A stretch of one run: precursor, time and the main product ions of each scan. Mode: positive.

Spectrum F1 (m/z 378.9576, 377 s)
378.962 | 100
377.280 | 4
376.780 | 8
375.965 | 4
375.296 | 48
374.961 | 51
373.290 | 11
372.958 | 13
369.291 | 10
368.958 | 11
294.892 | 7
257.197 | 8
129.102 | 24
95.084 | 5

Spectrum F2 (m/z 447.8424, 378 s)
439.329 | 10
340.259 | 9
333.251 | 6
327.246 | 16
326.244 | 100
255.170 | 7
245.186 | 22
227.176 | 6
213.160 | 32
201.123 | 13
185.165 | 20
173.128 | 17
142.086 | 45
114.090 | 26

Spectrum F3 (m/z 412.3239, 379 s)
412.328 | 14
354.275 | 11
340.259 | 34
326.244 | 18
244.213 | 14
227.176 | 13
213.160 | 21
185.165 | 19
156.101 | 48
142.085 | 41
129.102 | 16
128.106 | 37
114.090 | 26
100.111 | 100

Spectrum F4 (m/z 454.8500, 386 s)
453.343 | 8
439.328 | 8
348.778 | 8
340.259 | 30
327.247 | 16
326.244 | 100
255.170 | 14
227.175 | 10
213.160 | 29
196.133 | 7
185.165 | 23
142.085 | 64
114.090 | 32
100.111 | 7

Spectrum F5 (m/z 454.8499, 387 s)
454.853 | 8
453.343 | 7
439.328 | 8
348.778 | 9
340.259 | 27
327.247 | 17
326.244 | 100
255.170 | 13
227.175 | 10
213.160 | 31
185.165 | 21
142.086 | 62
114.090 | 30
100.111 | 7

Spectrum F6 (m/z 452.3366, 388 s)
439.328 | 8
348.779 | 9
340.259 | 29
327.247 | 27
326.244 | 100
255.169 | 13
227.175 | 11
214.163 | 6
213.160 | 32
196.133 | 6
185.165 | 25
142.086 | 65
114.090 | 32
100.111 | 10

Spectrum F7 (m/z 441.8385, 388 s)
441.842 | 74
433.337 | 6
432.835 | 11
340.259 | 10
326.244 | 100
314.207 | 9
257.199 | 7
245.186 | 35
235.180 | 20
213.159 | 28
201.123 | 24
185.165 | 23
173.128 | 25
129.101 | 26

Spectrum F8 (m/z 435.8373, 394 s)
435.841 | 100
427.839 | 2
427.337 | 8
426.836 | 16
403.302 | 4
385.290 | 3
322.744 | 3
312.289 | 5
275.208 | 6
257.197 | 9
147.113 | 4
130.086 | 4
129.101 | 29
101.106 | 3

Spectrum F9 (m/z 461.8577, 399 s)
461.863 | 11
354.275 | 11
340.259 | 44
327.247 | 13
326.244 | 100
269.186 | 9
255.170 | 11
227.175 | 12
213.160 | 32
185.165 | 25
156.101 | 13
142.085 | 64
114.090 | 35
100.111 | 36

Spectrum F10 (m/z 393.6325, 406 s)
391.959 | 27
391.288 | 33
390.956 | 31
390.284 | 24
387.967 | 29
386.960 | 42
385.291 | 22
378.285 | 35
374.289 | 24
370.286 | 21
312.291 | 30
257.197 | 22
129.101 | 100
115.085 | 25

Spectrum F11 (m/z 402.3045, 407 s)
402.307 | 100
400.288 | 23
399.952 | 20
399.293 | 41
398.975 | 20
398.307 | 50
385.289 | 35
379.969 | 49
379.298 | 19
378.961 | 40
378.286 | 33
374.289 | 23
312.290 | 20
129.101 | 60

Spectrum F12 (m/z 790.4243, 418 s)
547.259 | 24
546.259 | 31
528.247 | 54
447.188 | 38
430.181 | 21
429.176 | 100
328.127 | 47
296.123 | 27
286.118 | 41
230.116 | 19
175.088 | 32
144.064 | 25
129.100 | 28
116.069 | 88

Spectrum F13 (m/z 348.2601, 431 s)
257.195 | 6
235.180 | 40
195.151 | 6
195.077 | 5
142.085 | 37
139.086 | 6
130.104 | 5
129.101 | 34
120.080 | 4
115.093 | 5
114.090 | 100
97.100 | 5
96.079 | 5
95.085 | 10

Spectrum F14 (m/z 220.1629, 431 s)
185.166 | 26
182.118 | 9
179.083 | 8
173.082 | 14
170.144 | 12
156.105 | 8
150.129 | 37
138.091 | 10
122.097 | 28
119.048 | 8
114.091 | 39
106.073 | 11
105.068 | 100
103.053 | 10

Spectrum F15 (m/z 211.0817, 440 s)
194.080 | 13
193.076 | 77
192.066 | 10
170.078 | 12
169.076 | 100
168.070 | 21
167.060 | 27
166.064 | 6
154.073 | 13
140.141 | 8
140.048 | 14
138.125 | 16
115.053 | 35
98.059 | 26

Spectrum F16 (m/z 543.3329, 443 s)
425.313 | 27
313.232 | 15
312.228 | 100
299.160 | 36
271.165 | 53
255.170 | 25
245.186 | 45
227.175 | 41
225.160 | 12
199.144 | 21
172.097 | 11
171.149 | 30
155.117 | 24
128.106 | 11

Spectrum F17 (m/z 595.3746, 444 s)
595.377 | 8
472.304 | 8
471.299 | 22
360.213 | 6
359.219 | 23
358.215 | 100
246.134 | 5
245.132 | 36
218.140 | 7
217.137 | 44
196.133 | 10
142.085 | 6
118.067 | 51
114.090 | 6

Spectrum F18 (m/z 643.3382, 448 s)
524.380 | 20
425.312 | 6
413.182 | 6
412.299 | 7
411.297 | 31
326.243 | 13
313.230 | 14
312.228 | 100
298.212 | 25
213.160 | 16
199.144 | 29
171.149 | 23
159.092 | 7
142.085 | 6

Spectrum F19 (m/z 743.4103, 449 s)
566.427 | 23
512.250 | 9
454.348 | 15
453.343 | 49
413.181 | 11
341.262 | 21
340.259 | 100
326.243 | 20
227.176 | 9
213.160 | 14
210.150 | 12
196.133 | 19
185.163 | 13
100.111 | 42

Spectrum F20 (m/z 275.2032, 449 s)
258.181 | 11
243.187 | 11
215.220 | 16
214.215 | 100
197.129 | 14
196.204 | 9
193.132 | 9
130.083 | 10
129.104 | 26
106.072 | 45
105.068 | 34
103.052 | 18
97.075 | 12
95.084 | 14

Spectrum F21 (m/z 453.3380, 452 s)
453.344 | 32
341.262 | 11
340.260 | 64
227.175 | 21
213.160 | 8
210.149 | 33
199.181 | 19
197.137 | 6
196.133 | 40
185.165 | 11
142.085 | 6
129.101 | 8
114.090 | 10
100.111 | 100

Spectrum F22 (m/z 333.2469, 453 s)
327.249 | 20
326.244 | 100
312.230 | 16
269.700 | 14
235.180 | 16
220.168 | 23
213.160 | 87
199.162 | 24
185.165 | 38
182.117 | 13
150.129 | 37
129.101 | 18
114.090 | 17
105.069 | 24

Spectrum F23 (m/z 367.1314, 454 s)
367.137 | 78
326.246 | 11
282.103 | 10
281.100 | 100
257.200 | 6
213.160 | 10
195.062 | 67
175.086 | 6
151.086 | 5
144.044 | 5
129.101 | 27
114.091 | 7
100.112 | 12
95.084 | 9

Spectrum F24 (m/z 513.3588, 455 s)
513.363 | 13
382.269 | 19
270.189 | 11
269.187 | 69
245.186 | 7
242.196 | 10
241.191 | 100
197.166 | 8
155.116 | 11
142.122 | 19
140.142 | 8
129.102 | 12
112.111 | 4

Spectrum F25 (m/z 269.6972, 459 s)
251.080 | 45
241.097 | 100
223.085 | 66
210.219 | 37
199.164 | 49
194.991 | 29
193.131 | 47
191.117 | 38
182.117 | 34
152.072 | 31
129.102 | 75
115.084 | 28
97.966 | 31
95.083 | 50

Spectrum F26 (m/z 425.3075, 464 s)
425.312 | 31
313.232 | 24
312.229 | 79
227.175 | 16
213.160 | 19
199.144 | 48
197.137 | 11
196.133 | 100
172.152 | 8
171.150 | 86
142.085 | 15
129.102 | 37
114.090 | 22
112.075 | 7

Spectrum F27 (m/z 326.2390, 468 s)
312.228 | 35
235.180 | 14
213.159 | 37
199.144 | 11
196.134 | 25
186.169 | 11
185.164 | 100
171.149 | 36
143.122 | 7
142.085 | 16
122.097 | 9
114.090 | 95
105.069 | 34
100.074 | 47

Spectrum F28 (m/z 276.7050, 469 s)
220.167 | 4
220.088 | 9
214.163 | 4
213.160 | 45
196.133 | 28
186.169 | 11
185.165 | 64
182.117 | 10
169.146 | 4
150.129 | 100
142.086 | 18
129.102 | 7
114.090 | 55

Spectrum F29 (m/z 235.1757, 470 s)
202.074 | 22
191.124 | 15
157.073 | 15
156.064 | 15
147.076 | 15
139.085 | 19
129.105 | 14
122.094 | 17
116.985 | 12
115.082 | 12
105.093 | 17
105.069 | 100
101.061 | 14
99.088 | 18

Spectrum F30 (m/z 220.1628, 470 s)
205.095 | 11
185.165 | 33
182.117 | 29
178.055 | 14
163.146 | 10
150.130 | 34
141.104 | 14
140.958 | 11
134.957 | 33
131.118 | 17
122.095 | 38
115.095 | 12
114.091 | 62
105.068 | 100

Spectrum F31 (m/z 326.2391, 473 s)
326.242 | 8
295.201 | 6
213.159 | 43
196.134 | 6
186.170 | 16
185.165 | 100
142.086 | 5
134.980 | 7
129.102 | 15
128.069 | 6
114.090 | 36
105.069 | 6
100.074 | 39
95.084 | 8

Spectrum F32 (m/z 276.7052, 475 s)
258.181 | 7
220.167 | 7
220.089 | 10
214.162 | 6
213.160 | 34
197.129 | 6
196.133 | 31
192.093 | 10
185.164 | 32
182.118 | 7
150.129 | 100
142.084 | 8
129.102 | 10
114.090 | 56

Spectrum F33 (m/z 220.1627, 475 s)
203.086 | 50
202.077 | 41
193.100 | 48
191.088 | 25
185.165 | 43
180.042 | 21
178.078 | 49
142.086 | 21
134.959 | 24
128.062 | 28
122.094 | 89
119.049 | 27
114.089 | 29
105.068 | 100

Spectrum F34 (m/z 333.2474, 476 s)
327.247 | 15
326.244 | 100
277.211 | 5
276.709 | 20
235.181 | 25
220.168 | 61
213.160 | 27
196.133 | 28
185.165 | 21
150.129 | 28
142.085 | 6
122.096 | 6
114.090 | 10
105.069 | 12

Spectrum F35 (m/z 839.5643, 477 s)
666.500 | 4
665.494 | 12
553.414 | 5
552.411 | 18
440.331 | 14
439.327 | 48
327.247 | 17
326.244 | 100
213.160 | 14
196.133 | 18
185.164 | 4
142.086 | 6

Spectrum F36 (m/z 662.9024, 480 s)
568.372 | 22
538.396 | 23
456.286 | 23
455.286 | 61
426.314 | 22
425.311 | 78
343.203 | 21
342.202 | 100
329.182 | 59
314.207 | 27
312.228 | 84
243.135 | 41
225.124 | 54
187.107 | 27

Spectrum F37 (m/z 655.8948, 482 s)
538.398 | 18
426.314 | 9
425.311 | 56
326.246 | 21
313.231 | 18
312.229 | 100
213.160 | 12
199.145 | 18
196.133 | 17
171.149 | 15
159.091 | 11
142.087 | 14
129.101 | 18
116.071 | 10

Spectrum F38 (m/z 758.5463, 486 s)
756.426 | 19
512.250 | 30
494.240 | 20
445.301 | 23
413.181 | 49
395.171 | 34
370.233 | 25
369.191 | 20
312.134 | 69
270.123 | 33
245.186 | 81
201.123 | 25
159.092 | 100
130.064 | 38

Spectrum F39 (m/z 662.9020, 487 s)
538.395 | 21
455.283 | 25
441.267 | 26
425.312 | 39
343.199 | 28
342.204 | 27
329.184 | 23
328.188 | 53
326.244 | 30
314.206 | 21
313.230 | 22
312.227 | 100
201.123 | 22
129.101 | 40

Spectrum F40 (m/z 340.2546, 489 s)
340.259 | 33
326.244 | 8
235.181 | 9
227.175 | 14
213.159 | 11
210.149 | 11
199.180 | 13
196.133 | 16
185.164 | 15
157.137 | 21
150.129 | 5
114.090 | 28
105.069 | 12
100.111 | 100

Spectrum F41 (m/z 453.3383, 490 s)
453.342 | 40
341.263 | 12
340.260 | 73
326.244 | 27
228.179 | 7
227.176 | 32
213.160 | 24
210.148 | 78
199.180 | 24
196.134 | 48
185.165 | 22
129.102 | 9
114.091 | 11
100.111 | 100

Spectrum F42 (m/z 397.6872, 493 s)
397.691 | 35
395.259 | 23
394.255 | 100
376.247 | 29
355.253 | 28
340.259 | 49
326.242 | 38
227.175 | 22
220.167 | 17
213.159 | 17
142.087 | 25
129.101 | 25
114.091 | 18
100.111 | 25

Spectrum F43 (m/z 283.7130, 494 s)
280.132 | 35
249.110 | 38
248.107 | 100
220.111 | 58
220.087 | 38
205.100 | 17
203.085 | 20
192.093 | 14
189.078 | 48
174.055 | 42
150.129 | 23
117.069 | 20
114.090 | 18
100.111 | 51

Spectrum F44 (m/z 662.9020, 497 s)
469.303 | 29
455.286 | 100
442.266 | 21
357.221 | 30
356.218 | 98
329.181 | 93
328.222 | 47
326.244 | 22
312.226 | 23
256.166 | 22
239.139 | 24
200.128 | 24
187.108 | 50
129.102 | 36

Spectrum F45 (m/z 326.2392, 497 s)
313.234 | 16
312.228 | 38
275.203 | 19
269.703 | 17
213.161 | 100
196.133 | 37
185.163 | 40
171.152 | 16
152.944 | 31
143.122 | 19
142.086 | 17
129.101 | 29
114.091 | 28
100.112 | 21

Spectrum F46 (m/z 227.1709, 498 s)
225.100 | 100
212.238 | 52
208.095 | 42
207.092 | 59
206.082 | 29
188.072 | 33
182.101 | 35
181.098 | 35
169.075 | 37
154.157 | 31
149.023 | 57
146.095 | 25
145.051 | 25
114.091 | 25

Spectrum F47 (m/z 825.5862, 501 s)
666.499 | 5
665.493 | 8
553.415 | 8
552.412 | 19
440.332 | 13
439.328 | 44
327.246 | 18
326.244 | 100
312.229 | 6
213.160 | 9
196.133 | 22
185.165 | 6
142.085 | 7

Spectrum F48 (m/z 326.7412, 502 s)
312.228 | 11
213.160 | 10
196.133 | 24
185.163 | 10
175.033 | 7
171.150 | 18
152.945 | 7
143.120 | 6
142.086 | 31
134.979 | 6
130.085 | 5
129.102 | 8
115.096 | 7
114.091 | 100

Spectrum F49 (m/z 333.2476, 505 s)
327.247 | 19
326.244 | 100
277.713 | 6
277.211 | 17
276.710 | 34
227.175 | 6
220.167 | 83
213.160 | 34
206.171 | 10
196.133 | 34
185.164 | 17
150.129 | 32
142.086 | 36
114.091 | 42

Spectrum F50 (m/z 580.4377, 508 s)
580.442 | 65
340.260 | 50
326.239 | 35
243.180 | 43
228.175 | 29
227.176 | 37
220.167 | 29
213.160 | 29
211.153 | 40
210.149 | 100
199.180 | 31
159.091 | 35
129.101 | 65
102.054 | 26

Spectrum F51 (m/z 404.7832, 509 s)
404.787 | 100
344.744 | 19
344.243 | 37
327.249 | 12
326.243 | 72
288.204 | 11
287.700 | 43
257.162 | 41
213.160 | 37
196.133 | 25
185.164 | 35
144.065 | 12
142.086 | 10
114.090 | 12

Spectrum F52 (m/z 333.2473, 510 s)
327.248 | 12
326.244 | 88
277.210 | 13
276.709 | 38
255.169 | 7
220.167 | 100
220.133 | 8
213.160 | 28
196.133 | 29
185.164 | 23
150.129 | 34
143.089 | 4
142.085 | 28
114.090 | 32

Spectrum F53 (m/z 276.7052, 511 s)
235.114 | 20
220.088 | 100
213.159 | 21
205.100 | 14
203.088 | 13
197.127 | 32
196.135 | 15
192.093 | 22
190.073 | 12
185.164 | 24
150.947 | 14
150.129 | 47
142.084 | 11
114.089 | 19

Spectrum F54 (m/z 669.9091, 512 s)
656.397 | 19
582.386 | 23
470.304 | 27
469.302 | 100
442.265 | 32
370.233 | 69
356.217 | 55
342.238 | 25
329.182 | 78
328.223 | 24
326.244 | 28
253.155 | 17
187.107 | 40
129.101 | 30

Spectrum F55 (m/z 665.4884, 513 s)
469.301 | 56
442.265 | 37
370.234 | 66
356.217 | 56
342.239 | 26
329.182 | 100
328.223 | 28
298.177 | 24
258.144 | 23
253.155 | 39
239.139 | 25
187.107 | 83
182.118 | 15
129.101 | 62

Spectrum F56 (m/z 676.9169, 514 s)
483.317 | 60
469.301 | 71
384.249 | 83
370.233 | 100
356.218 | 32
343.198 | 57
342.238 | 30
329.181 | 75
326.244 | 49
285.181 | 34
267.170 | 57
253.154 | 41
201.124 | 36
187.108 | 50

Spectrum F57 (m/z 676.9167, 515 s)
484.319 | 26
483.317 | 98
442.266 | 32
385.252 | 28
384.249 | 94
370.233 | 70
356.254 | 29
329.182 | 100
326.244 | 33
285.181 | 36
271.165 | 27
267.170 | 66
253.154 | 35
187.108 | 60

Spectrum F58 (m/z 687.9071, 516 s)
687.912 | 64
483.317 | 60
388.166 | 88
384.249 | 78
360.170 | 46
343.198 | 38
340.260 | 39
317.150 | 47
302.150 | 72
285.181 | 41
285.123 | 85
267.170 | 60
187.108 | 39
159.092 | 100

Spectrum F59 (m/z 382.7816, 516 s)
381.236 | 12
364.131 | 34
327.245 | 17
326.745 | 14
326.244 | 100
269.703 | 15
235.182 | 13
220.168 | 26
213.160 | 29
196.132 | 11
193.100 | 11
142.088 | 14
130.064 | 40
129.103 | 22

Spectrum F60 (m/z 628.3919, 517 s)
596.401 | 27
484.319 | 30
483.318 | 90
384.249 | 100
370.232 | 56
356.254 | 21
345.212 | 62
342.238 | 24
285.183 | 26
267.169 | 76
253.155 | 52
232.129 | 86
161.093 | 23
143.115 | 21

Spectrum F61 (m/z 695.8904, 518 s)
692.315 | 38
691.312 | 100
576.249 | 39
390.172 | 62
389.170 | 69
388.166 | 33
304.156 | 31
303.153 | 64
302.149 | 70
286.127 | 43
285.123 | 40
160.095 | 50
159.091 | 100
116.070 | 28

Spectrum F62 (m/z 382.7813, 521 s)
382.781 | 7
366.133 | 4
365.133 | 7
364.132 | 100
330.131 | 5
326.244 | 10
220.168 | 8
213.162 | 6
196.134 | 7
185.164 | 4
142.088 | 6
131.067 | 8
130.065 | 73
114.090 | 6

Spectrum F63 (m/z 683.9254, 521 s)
661.312 | 23
574.244 | 44
546.249 | 18
503.229 | 14
388.165 | 88
373.166 | 23
360.171 | 31
345.171 | 10
317.150 | 38
302.150 | 100
285.123 | 57
257.128 | 13
159.092 | 71
116.070 | 13

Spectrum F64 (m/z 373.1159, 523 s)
366.657 | 6
261.020 | 6
259.012 | 6
233.019 | 7
213.162 | 9
202.015 | 9
185.166 | 6
171.110 | 7
171.075 | 7
170.063 | 10
143.116 | 11
131.068 | 20
130.064 | 100
129.101 | 14

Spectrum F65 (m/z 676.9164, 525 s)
673.281 | 16
672.277 | 13
596.400 | 17
484.319 | 19
483.317 | 61
442.266 | 22
371.236 | 20
370.233 | 100
342.238 | 34
329.182 | 60
271.165 | 12
253.154 | 20
187.108 | 28
129.101 | 22

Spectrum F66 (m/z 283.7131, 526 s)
272.170 | 10
248.106 | 10
235.113 | 20
220.088 | 100
206.101 | 11
205.100 | 19
204.094 | 12
203.087 | 23
192.094 | 40
185.163 | 19
150.130 | 13
129.101 | 20
100.110 | 33
95.084 | 16

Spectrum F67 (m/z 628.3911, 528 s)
596.402 | 12
484.318 | 18
483.317 | 58
371.236 | 17
370.233 | 100
345.214 | 28
342.239 | 34
298.177 | 11
253.155 | 20
232.130 | 74
214.143 | 16
186.148 | 12
161.092 | 12
129.101 | 29

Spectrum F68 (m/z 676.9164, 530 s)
656.397 | 19
596.400 | 21
570.356 | 13
484.320 | 19
483.317 | 67
442.265 | 27
371.237 | 22
370.233 | 100
342.238 | 36
329.182 | 66
253.155 | 24
214.144 | 13
187.108 | 34
129.102 | 21

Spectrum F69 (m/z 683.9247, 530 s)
596.400 | 19
484.321 | 18
483.317 | 72
456.281 | 21
384.249 | 29
371.236 | 18
370.233 | 100
343.197 | 62
342.238 | 31
267.170 | 17
253.155 | 24
214.144 | 14
201.123 | 37
129.101 | 21

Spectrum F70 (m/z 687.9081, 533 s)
498.336 | 14
497.333 | 49
483.317 | 23
442.265 | 20
385.253 | 23
384.249 | 100
370.233 | 29
356.255 | 27
343.197 | 28
329.182 | 54
285.181 | 39
267.170 | 65
201.123 | 16
187.108 | 28

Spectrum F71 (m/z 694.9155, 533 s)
694.922 | 48
588.357 | 16
497.332 | 52
456.282 | 14
385.253 | 20
384.249 | 100
356.254 | 29
343.197 | 38
329.182 | 15
285.181 | 40
267.171 | 65
201.124 | 33
196.132 | 14
187.108 | 43

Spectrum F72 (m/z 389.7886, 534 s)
326.244 | 37
279.157 | 33
276.710 | 31
257.195 | 26
227.175 | 34
221.099 | 26
220.169 | 41
196.134 | 34
149.023 | 31
142.086 | 43
130.065 | 44
129.101 | 100
114.091 | 50
100.110 | 48

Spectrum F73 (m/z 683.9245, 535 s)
683.931 | 16
610.417 | 20
577.363 | 14
498.335 | 16
497.333 | 61
442.266 | 21
385.252 | 22
384.249 | 100
370.234 | 13
356.255 | 27
329.182 | 55
285.181 | 37
267.170 | 62
187.108 | 30

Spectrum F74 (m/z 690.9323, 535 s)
610.417 | 15
584.373 | 10
498.335 | 16
497.333 | 54
456.280 | 20
385.252 | 19
384.249 | 100
356.254 | 27
343.198 | 47
285.181 | 36
267.170 | 58
201.123 | 33
187.108 | 11
143.117 | 14

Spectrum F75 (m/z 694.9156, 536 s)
694.922 | 23
610.418 | 15
498.336 | 13
497.333 | 58
456.281 | 13
385.252 | 26
384.250 | 100
356.254 | 25
343.198 | 43
285.181 | 39
267.170 | 58
201.124 | 29
187.107 | 13
143.117 | 13

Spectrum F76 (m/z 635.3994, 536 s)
633.266 | 100
497.331 | 52
483.319 | 26
384.249 | 86
370.235 | 27
356.253 | 38
345.213 | 25
285.180 | 38
267.169 | 81
246.145 | 32
232.128 | 62
214.145 | 18
196.132 | 20
143.079 | 21

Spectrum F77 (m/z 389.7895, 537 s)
333.252 | 40
326.244 | 100
279.157 | 78
277.212 | 34
276.713 | 67
235.179 | 34
234.905 | 22
220.168 | 69
213.161 | 20
196.133 | 25
147.113 | 33
142.086 | 27
130.063 | 39
129.100 | 27

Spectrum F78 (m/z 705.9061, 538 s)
705.913 | 99
704.326 | 46
703.911 | 37
703.407 | 76
703.323 | 76
702.904 | 90
574.244 | 60
388.165 | 91
360.170 | 50
331.165 | 46
316.165 | 100
299.139 | 75
159.092 | 90
130.086 | 37

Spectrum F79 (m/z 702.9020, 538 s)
702.906 | 39
574.243 | 32
546.248 | 20
389.169 | 31
388.166 | 87
384.248 | 17
373.165 | 18
360.170 | 37
331.165 | 47
317.168 | 24
316.165 | 100
299.138 | 61
159.091 | 81
130.086 | 21

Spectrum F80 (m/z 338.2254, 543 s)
338.229 | 65
276.251 | 60
275.249 | 100
260.195 | 13
213.160 | 29
196.133 | 16
179.961 | 14
171.150 | 15
147.113 | 29
135.084 | 14
134.956 | 26
134.081 | 13
130.088 | 12
114.089 | 21

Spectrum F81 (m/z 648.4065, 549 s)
498.338 | 24
497.334 | 100
437.194 | 34
385.248 | 33
384.251 | 78
356.256 | 30
285.178 | 61
267.170 | 76
258.147 | 59
246.144 | 42
196.133 | 37
175.108 | 25
143.118 | 29
129.101 | 27

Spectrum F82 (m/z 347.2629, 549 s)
306.149 | 35
299.153 | 30
295.175 | 20
291.144 | 18
266.124 | 20
257.199 | 35
249.089 | 20
243.180 | 19
193.102 | 28
187.082 | 19
147.046 | 27
129.102 | 100
107.048 | 90
95.085 | 22

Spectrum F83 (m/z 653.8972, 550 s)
437.195 | 29
385.251 | 30
384.247 | 50
381.212 | 29
285.181 | 63
267.170 | 100
246.144 | 59
225.124 | 32
214.146 | 42
196.133 | 45
175.107 | 56
171.113 | 33
143.117 | 35
129.100 | 28

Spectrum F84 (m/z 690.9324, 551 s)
690.940 | 15
610.416 | 25
584.372 | 16
498.336 | 21
497.333 | 68
456.282 | 21
385.251 | 27
384.249 | 100
370.233 | 20
356.254 | 32
343.197 | 68
285.181 | 32
267.170 | 57
201.123 | 37

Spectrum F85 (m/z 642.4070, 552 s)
610.417 | 20
573.361 | 23
536.347 | 21
498.335 | 21
497.334 | 66
385.253 | 31
384.249 | 100
359.230 | 42
356.254 | 43
285.180 | 43
268.172 | 21
267.170 | 95
246.144 | 92
143.116 | 19

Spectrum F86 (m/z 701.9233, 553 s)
701.926 | 47
684.428 | 16
497.335 | 62
470.297 | 17
385.252 | 23
384.250 | 100
357.215 | 39
356.255 | 31
285.181 | 45
267.170 | 77
215.139 | 35
214.144 | 22
201.123 | 49
196.133 | 14

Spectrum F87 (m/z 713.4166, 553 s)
713.424 | 100
711.411 | 16
711.292 | 27
710.913 | 14
710.414 | 75
709.914 | 80
709.453 | 11
691.408 | 17
614.232 | 10
437.194 | 17
285.180 | 13
267.170 | 13
215.138 | 13
196.132 | 11

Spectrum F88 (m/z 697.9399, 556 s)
684.427 | 13
610.415 | 20
498.337 | 17
497.333 | 73
470.295 | 22
385.252 | 17
384.250 | 100
357.214 | 52
356.254 | 28
286.179 | 14
285.182 | 40
267.170 | 60
215.139 | 52
143.117 | 13

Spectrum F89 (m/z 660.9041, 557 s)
554.343 | 25
470.305 | 24
469.302 | 83
371.237 | 23
370.233 | 100
356.218 | 57
342.238 | 41
335.126 | 25
329.181 | 27
271.166 | 25
253.154 | 43
214.144 | 24
186.148 | 25
129.101 | 39

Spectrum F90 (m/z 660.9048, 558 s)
561.349 | 26
470.303 | 23
469.302 | 92
371.234 | 24
370.234 | 84
356.218 | 100
342.237 | 28
329.182 | 28
328.223 | 56
253.154 | 30
239.139 | 40
214.144 | 24
200.128 | 24
129.101 | 42

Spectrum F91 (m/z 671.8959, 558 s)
671.900 | 88
572.342 | 27
565.331 | 16
552.411 | 17
469.302 | 22
439.328 | 49
370.234 | 28
356.218 | 44
328.223 | 17
327.248 | 20
326.243 | 100
200.127 | 17
172.133 | 24
129.102 | 27

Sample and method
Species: Photorhabdus or Xenorhabdus
Instrument: impact
Study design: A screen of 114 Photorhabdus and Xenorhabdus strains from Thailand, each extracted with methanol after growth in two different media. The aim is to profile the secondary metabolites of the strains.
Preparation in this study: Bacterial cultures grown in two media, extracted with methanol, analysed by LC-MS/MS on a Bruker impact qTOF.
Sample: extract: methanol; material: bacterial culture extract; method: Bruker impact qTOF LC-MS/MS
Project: PhotoXeno Thai screen
Accession: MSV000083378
